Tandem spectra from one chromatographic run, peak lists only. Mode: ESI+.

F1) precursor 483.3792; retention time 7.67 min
 mass/charge    abundance
=========================
     99.0405           50
    143.1159           52
    155.1062           81
    170.0285           68
    171.1049          103
    209.1840           62
    224.1418           95
    228.1245           73
    233.1455           76
    274.1921           66
    301.1932           41
    305.2442           74
    339.2784           50
    357.3456           87
    481.2277           46
    481.3078          121
    481.3630          857
    483.3754         1000

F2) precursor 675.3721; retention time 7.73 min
 mass/charge    abundance
=========================
     89.0550           42
    167.0714           35
    176.0439           38
    197.0723           37
    221.0779           43
    309.2806           40
    323.1319           39
    327.3056           41
    471.3508           45
    483.3612           32
    511.4065           36
    555.4265          102
    556.4260           53
    578.3592           35
    641.4359           42
    646.4392           53
    673.4572           71
    675.3718         1000

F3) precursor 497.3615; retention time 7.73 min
 mass/charge    abundance
=========================
    119.0848          134
    164.0463           65
    185.1284           96
    239.1291          117
    247.2112           73
    255.2394           92
    358.2668          100
    381.2759          922
    381.3627          113
    382.2737          230
    395.2803           92
    437.3049          130
    439.3089           67
    439.3521           88
    440.3144          234
    494.5666           73
    495.3650         1000
    497.3615          925

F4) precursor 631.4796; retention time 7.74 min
 mass/charge    abundance
=========================
    115.0757           54
    202.1629           30
    211.0456           28
    223.0657           34
    254.9644           42
    270.2433           30
    273.1596           30
    285.1654           37
    303.2908           32
    308.1066           29
    311.3000           43
    327.2643           49
    361.2727           29
    365.3078           32
    453.3707           35
    511.3873           32
    616.6024           31
    631.4772         1000

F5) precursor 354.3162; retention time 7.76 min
 mass/charge    abundance
=========================
     85.0496           72
     97.0692           55
     99.0628           87
    111.1201           69
    117.0759          133
    153.1641           73
    199.1522           72
    201.1630           58
    285.2504           52
    304.2723           67
    313.2907          165
    314.3029           81
    331.3037         1000
    332.3047          265
    333.3040           99
    349.3121          109
    352.3161           59
    354.3209          639

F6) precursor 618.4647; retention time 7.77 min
 mass/charge    abundance
=========================
    103.0499           33
    229.9135           46
    241.9487           28
    245.9345           27
    248.9139           29
    249.9007           37
    290.9242           34
    292.9395           40
    310.9878           45
    311.9492           30
    351.9585           38
    353.9514           34
    393.9702           60
    455.9821           52
    475.9974           60
    540.0023          117
    558.0217           58
    618.4630         1000

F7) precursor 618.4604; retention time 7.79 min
 mass/charge    abundance
=========================
    211.8985           50
    212.9121           46
    215.9155           43
    229.9228           45
    248.9166           43
    267.9452           38
    285.9508           46
    289.9407           39
    290.0154           37
    331.9509           69
    351.9650           47
    475.9805           52
    477.9872           70
    539.9982          152
    558.0120           77
    602.0269           54
    616.4895           61
    618.4630         1000

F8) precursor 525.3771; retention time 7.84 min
 mass/charge    abundance
=========================
     97.0997           25
    126.0361           25
    133.0835           74
    165.0935           20
    177.1156           40
    221.1395           23
    253.1414           24
    283.1785           44
    311.2933           24
    313.3102           26
    382.2434           20
    504.3890           20
    507.4246          320
    508.4256           76
    509.4274           27
    522.6011          127
    523.5984          137
    525.3780         1000

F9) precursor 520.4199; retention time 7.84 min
 mass/charge    abundance
=========================
    111.1195           61
    163.0363           57
    175.0285           56
    177.1102           67
    239.1505           75
    309.2786         1000
    310.2774          387
    312.2816           64
    313.3022           78
    329.3262           49
    336.2864           65
    361.2251           94
    399.2722           48
    482.3799           55
    503.3811          181
    503.4373           55
    518.3474           61
    520.4155          462

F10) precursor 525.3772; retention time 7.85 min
 mass/charge    abundance
=========================
     85.1063           29
     89.0577           47
    135.0996           29
    169.0336           38
    195.0670           32
    244.9577           42
    270.3152           28
    283.1750           28
    285.1312           30
    507.4209          136
    508.4234          109
    509.3899           36
    509.4234           41
    522.5999          192
    523.3419           44
    523.3984           34
    523.6004          137
    525.3774         1000

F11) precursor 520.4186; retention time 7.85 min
 mass/charge    abundance
=========================
    133.0853           77
    150.1379           61
    179.1748           87
    197.1163           62
    209.0777           57
    213.2207           44
    239.1453           62
    240.1465           52
    309.2789         1000
    310.2854          226
    311.2777           58
    454.8203           44
    484.3725           59
    503.3975           80
    507.4304           49
    517.3482           52
    517.3834           41
    520.4211          304

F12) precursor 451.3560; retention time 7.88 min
 mass/charge    abundance
=========================
     83.0889          320
     95.0827          274
    133.0954          356
    173.1366          278
    177.1601          635
    187.1438         1000
    189.1600          461
    192.1852          384
    201.1658          982
    215.1759          338
    241.1885          374
    249.1912          343
    261.1786          726
    276.2798          283
    313.2120          301
    375.3356          288
    391.3353          475
    412.9961          292

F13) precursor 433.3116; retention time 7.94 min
 mass/charge    abundance
=========================
     93.0671           87
    215.1382          451
    216.1419           66
    262.0084           42
    312.2355           52
    315.1925           45
    340.2394           79
    364.3013           14
    398.1964           71
    410.2940           62
    415.3785           55
    431.3464           91
    431.4649           20
    433.3088         1000

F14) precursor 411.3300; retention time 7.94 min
 mass/charge    abundance
=========================
     95.0875           49
    101.0709           39
    123.1170           45
    193.1569         1000
    194.1619          152
    195.1703           40
    281.2833           31
    287.1986           44
    296.2577           40
    309.2664           37
    351.3141           35
    411.3279          103

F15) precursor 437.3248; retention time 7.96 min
 mass/charge    abundance
=========================
    143.0849           90
    153.0782          118
    168.0361           61
    215.1405           51
    225.0714           52
    235.0955           81
    313.1686           78
    379.2741           46
    399.2473           62
    419.2077           55
    435.2939           62
    435.3124           53
    437.3232         1000

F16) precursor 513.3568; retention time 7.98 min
 mass/charge    abundance
=========================
    101.0978          132
    115.1111         1000
    116.1139          122
    117.0901          166
    123.0399          203
    173.1534          940
    174.1591          152
    175.1255          172
    175.1497          103
    231.1984          287
    232.1964          172
    233.1774          152
    249.2034          122
    291.2188          113
    297.2181          372
    355.2761          102
    387.2743          240
    513.3496          563

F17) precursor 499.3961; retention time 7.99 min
 mass/charge    abundance
=========================
    115.0761          269
    117.0891          589
    152.0982          138
    168.0436          102
    173.1531          276
    175.1304          296
    177.1091          122
    183.0930          122
    215.1382          147
    223.1234          107
    227.0850          104
    257.1473          167
    286.9640          116
    313.2845          129
    439.3069          116
    497.2892          107
    497.3468          267
    499.3933         1000

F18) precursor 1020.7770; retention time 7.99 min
 mass/charge    abundance
=========================
    115.1104          271
    119.0935           93
    173.1514          581
    175.1328          234
    232.1830           97
    233.1813           73
    234.1759           77
    245.2093           59
    259.1402           76
    301.2544           76
    331.1270           74
    347.2386           66
    425.3050           74
    435.2738           70
    557.3587           88
    724.4655           74
    931.5164           68
   1020.7752         1000

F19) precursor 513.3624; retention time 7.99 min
 mass/charge    abundance
=========================
     81.0314          162
    115.1103         1000
    117.0865          268
    118.0929          155
    125.0199          169
    173.1525          964
    175.1350          290
    217.1172          142
    249.2036          442
    251.1867          172
    289.2397          370
    297.1609          138
    297.2157          423
    312.2273          181
    339.2292          515
    371.2479          150
    397.2814          246
    487.3463          150

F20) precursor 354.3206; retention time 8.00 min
 mass/charge    abundance
=========================
     95.0142           53
     99.0666          108
    112.1186           76
    113.0567           65
    113.0824           62
    117.0689          149
    127.0942           72
    129.0680           63
    131.0915          164
    132.0890           56
    149.1011           78
    295.2739           61
    313.2886          164
    320.8626           55
    331.3012         1000
    332.3036           89
    349.3097          161
    354.3196          975

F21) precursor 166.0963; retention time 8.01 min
 mass/charge    abundance
=========================
    124.0855          313
    166.0981         1000

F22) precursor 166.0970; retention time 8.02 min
 mass/charge    abundance
=========================
    124.0879          403
    148.0964          130
    166.0990         1000

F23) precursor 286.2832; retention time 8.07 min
 mass/charge    abundance
=========================
    103.0794          229
    111.1138           58
    122.1060          129
    123.1145          113
    167.1465          168
    201.0974           87
    242.1307          108
    258.9825          189
    270.9171           58
    286.2805         1000

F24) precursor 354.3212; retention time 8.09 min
 mass/charge    abundance
=========================
     95.0142           40
     99.0626          116
     99.0815           41
    121.0671           35
    131.0856           57
    153.1611           43
    169.0903           37
    177.1273           38
    255.0644           44
    285.2399           45
    293.2932           40
    313.2910          236
    314.2950           91
    331.3034         1000
    332.3044          236
    333.3103           40
    349.3141          132
    354.3206          900

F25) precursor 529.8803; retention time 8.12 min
 mass/charge    abundance
=========================
     89.0580          208
    115.0757          168
    115.1115          291
    117.0896         1000
    133.0838          515
    173.1530          656
    175.1313          663
    176.1336          155
    177.1115          562
    221.1391          168
    233.1735          509
    234.1761          203
    254.1388          211
    425.3094          162
    521.3644          571
    521.8631          267
    525.2860          335
    529.8846          293

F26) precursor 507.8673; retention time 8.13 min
 mass/charge    abundance
=========================
     89.0568          262
    107.0677          273
    111.1161          660
    133.0858         1000
    171.2026          270
    177.1134          922
    188.1060          484
    283.1736          254
    341.3155          285
    341.3418          305
    377.2310          273
    384.2245          254
    429.2891          246
    441.2457          270
    463.2529          312
    481.2659          520
    499.3466          441
    504.3310          242

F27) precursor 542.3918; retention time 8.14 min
 mass/charge    abundance
=========================
    115.1113          620
    117.0900          847
    173.1535         1000
    174.1564          105
    185.1391          133
    191.1651          139
    193.1450           93
    231.1939          346
    233.1749          478
    234.1788           98
    243.1798           99
    289.2400          245
    291.2088          148
    307.2519          165
    371.2429          238
    429.2792          137
    485.3407          132
    488.3358          163

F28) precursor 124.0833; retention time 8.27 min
 mass/charge    abundance
=========================
    107.0643           21
    124.0871         1000

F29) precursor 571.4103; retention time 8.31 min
 mass/charge    abundance
=========================
     81.0284           83
    115.1120          503
    117.0904          326
    173.1529         1000
    174.1537           94
    175.1323          175
    185.1360          100
    214.1556          166
    231.1933          263
    233.1700          152
    243.1804           84
    272.1972           75
    289.2404           95
    307.2492          100
    311.2187          107
    347.2843           75
    371.2410          102
    405.3198           83

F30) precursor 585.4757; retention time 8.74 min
 mass/charge    abundance
=========================
    117.0925          596
    177.1111          294
    227.1314          706
    235.1692          633
    237.1262          303
    254.0488          477
    271.1320          358
    273.0294          312
    304.1836          349
    349.9522          376
    411.3696          275
    412.3815          587
    422.2270          211
    487.2758          413
    537.2896          651
    582.5117          284
    583.1780          248
    583.4493         1000

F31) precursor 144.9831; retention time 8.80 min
 mass/charge    abundance
=========================
     85.0419          124
    103.9560          170
    104.0455          194
    121.9663          841
    144.9796         1000

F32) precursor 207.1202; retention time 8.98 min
 mass/charge    abundance
=========================
    107.0887          106
    124.0911          179
    147.0502          163
    148.0829          355
    149.0941          166
    164.0874          130
    165.1127         1000
    166.0965          242

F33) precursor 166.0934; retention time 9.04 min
 mass/charge    abundance
=========================
     84.0475           26
    108.0822            9
    123.0848           22
    124.0842          199
    125.0726           28
    125.0938           29
    148.0871           28
    164.1859           13
    166.0972         1000

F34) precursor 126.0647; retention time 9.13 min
 mass/charge    abundance
=========================
     84.0398           95
    116.9707          130
    126.0653         1000

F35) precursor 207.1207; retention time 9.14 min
 mass/charge    abundance
=========================
    124.0836          116
    140.9718          118
    147.0594          130
    150.0685           90
    165.1136          799
    166.0543           80
    166.0967          144
    167.0967           90
    179.1100           31
    190.0764          111
    207.1243         1000

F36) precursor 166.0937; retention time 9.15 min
 mass/charge    abundance
=========================
    124.0870         1000
    125.0711          257
    125.0892          312
    148.0913          226
    150.0779          178

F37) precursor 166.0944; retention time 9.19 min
 mass/charge    abundance
=========================
     84.0462           34
     85.0370           37
    124.0882          145
    125.0694           34
    125.0814           40
    166.0980         1000

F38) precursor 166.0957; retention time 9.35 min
 mass/charge    abundance
=========================
    124.0134           10
    124.0876          105
    125.0737           27
    166.0984         1000

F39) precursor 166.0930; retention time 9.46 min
 mass/charge    abundance
=========================
    107.0674          346
    124.0846         1000

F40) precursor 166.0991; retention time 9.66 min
 mass/charge    abundance
=========================
    120.0795           30
    124.0888          177
    126.0349           11
    151.0156           27
    166.0974         1000

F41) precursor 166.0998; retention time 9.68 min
 mass/charge    abundance
=========================
     82.0310           41
    124.0864          165
    149.0854           10
    166.0980         1000

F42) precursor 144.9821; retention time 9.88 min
 mass/charge    abundance
=========================
    101.1074           83
    104.0448          214
    121.9666          863
    131.9603           55
    144.9832         1000

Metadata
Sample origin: Homo sapiens
Acquired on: maXis
Preparation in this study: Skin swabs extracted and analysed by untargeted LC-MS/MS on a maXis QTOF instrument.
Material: skin swab
Clinical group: healthy
Study: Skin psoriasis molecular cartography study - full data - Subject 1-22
